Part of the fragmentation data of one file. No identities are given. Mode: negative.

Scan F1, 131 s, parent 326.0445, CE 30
301.0336 <100.0%> 300.0220 <12.2%> 238.0268 <30.6%> 113.0217 <47.5%> 96.8599 <31.2%> 95.0110 <11.1%> 85.0269 <29.7%> 75.0065 <12.0%> 71.0112 <13.5%>

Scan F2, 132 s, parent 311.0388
311.0388 <100.0%>

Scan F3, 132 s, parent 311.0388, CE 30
151.0372 <60.2%> 133.0111 <100.0%>

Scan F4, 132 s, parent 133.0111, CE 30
115.9183 <29.6%> 115.0008 <100.0%> 71.0116 <65.9%>

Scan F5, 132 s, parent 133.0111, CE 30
133.0102 <19.7%> 115.9173 <18.9%> 115.0007 <100.0%> 96.8601 <23.4%> 71.0115 <70.0%>

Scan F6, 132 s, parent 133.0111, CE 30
115.9180 <33.0%> 115.0008 <100.0%> 71.0114 <63.0%>

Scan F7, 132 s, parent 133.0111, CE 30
115.9180 <49.0%> 115.0010 <100.0%> 71.0115 <54.1%>

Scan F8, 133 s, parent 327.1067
327.1067 <100.0%>

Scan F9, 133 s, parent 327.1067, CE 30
165.0525 <100.0%> 96.8599 <12.1%>

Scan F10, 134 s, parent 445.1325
445.1330 <100.0%>

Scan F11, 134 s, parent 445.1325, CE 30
161.0212 <100.0%>

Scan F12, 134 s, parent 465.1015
465.1017 <100.0%>

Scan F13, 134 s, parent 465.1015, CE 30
96.8575 <80.1%> 73.0407 <100.0%>

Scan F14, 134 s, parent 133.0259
133.0260 <100.0%> 129.0311 <10.8%>

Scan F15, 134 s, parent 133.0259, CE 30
133.0264 <26.8%> 115.0006 <100.0%> 105.0317 <16.6%> 96.8612 <16.8%> 71.0115 <73.7%>

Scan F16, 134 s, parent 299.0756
299.0760 <100.0%>

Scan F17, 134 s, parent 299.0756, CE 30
137.0216 <100.0%> 96.8612 <2.3%> 93.0317 <24.6%> 73.0992 <1.8%>

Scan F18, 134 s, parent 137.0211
137.0213 <100.0%> 135.0263 <5.7%> 134.0293 <4.8%> 133.0260 <56.7%> 129.0311 <6.1%>

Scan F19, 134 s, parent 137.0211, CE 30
137.0216 <65.2%> 109.0264 <14.2%> 93.0318 <100.0%> 83.0112 <34.2%>

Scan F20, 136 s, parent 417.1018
417.1018 <11.4%> 335.0755 <3.0%> 291.0740 <1.6%> 290.0732 <16.1%> 289.0711 <100.0%>

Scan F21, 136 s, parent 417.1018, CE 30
417.1010 <100.0%> 152.0084 <58.0%> 96.8618 <28.2%> 72.8036 <16.8%>

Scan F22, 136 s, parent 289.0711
289.0711 <100.0%> 289.0376 <0.6%>

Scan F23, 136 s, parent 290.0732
290.0732 <100.0%> 287.0560 <6.6%>

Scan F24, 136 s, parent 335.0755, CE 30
289.0692 <100.0%>

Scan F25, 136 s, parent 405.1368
405.1364 <100.0%>

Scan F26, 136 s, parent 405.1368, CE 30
361.1481 <100.0%> 116.9257 <29.6%> 96.8583 <90.5%> 59.0119 <32.3%>

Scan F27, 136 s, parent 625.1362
625.1367 <100.0%>

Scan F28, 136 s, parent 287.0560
287.0560 <100.0%> 285.0595 <4.1%>

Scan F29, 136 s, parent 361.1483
357.0574 <1.4%> 341.0849 <1.3%> 335.0750 <2.7%> 325.0467 <1.0%> 291.0739 <1.7%> 290.0731 <15.9%> 289.0706 <100.0%> 287.0556 <1.5%> 191.0316 <2.0%> 173.0059 <2.0%>

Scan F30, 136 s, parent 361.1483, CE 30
361.1504 <100.0%>

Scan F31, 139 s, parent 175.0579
175.0581 <100.0%>

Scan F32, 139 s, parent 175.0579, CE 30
175.0580 <55.5%> 157.0481 <9.0%> 146.9582 <68.8%> 131.0687 <7.6%> 118.9632 <17.4%> 115.0372 <100.0%> 113.0579 <42.2%> 111.0056 <2.9%> 96.8586 <13.1%> 85.0633 <41.4%> 71.0114 <8.5%> 59.0117 <4.8%>

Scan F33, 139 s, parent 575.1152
575.1168 <100.0%>

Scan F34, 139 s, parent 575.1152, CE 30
125.0215 <77.1%> 96.8601 <100.0%>

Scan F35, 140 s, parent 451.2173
451.2177 <100.0%>

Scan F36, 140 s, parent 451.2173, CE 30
451.2171 <75.6%> 405.2106 <62.0%> 96.8580 <100.0%> 72.8546 <70.2%>

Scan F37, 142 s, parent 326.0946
326.0946 <15.2%> 325.0920 <100.0%>

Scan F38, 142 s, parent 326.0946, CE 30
326.0931 <30.0%> 163.0370 <19.9%> 146.0301 <100.0%> 145.0262 <69.7%>

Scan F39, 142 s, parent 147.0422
147.0422 <100.0%>

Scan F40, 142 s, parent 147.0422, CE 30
147.0419 <100.0%> 129.0319 <16.8%> 119.0470 <17.1%> 96.8619 <12.3%>
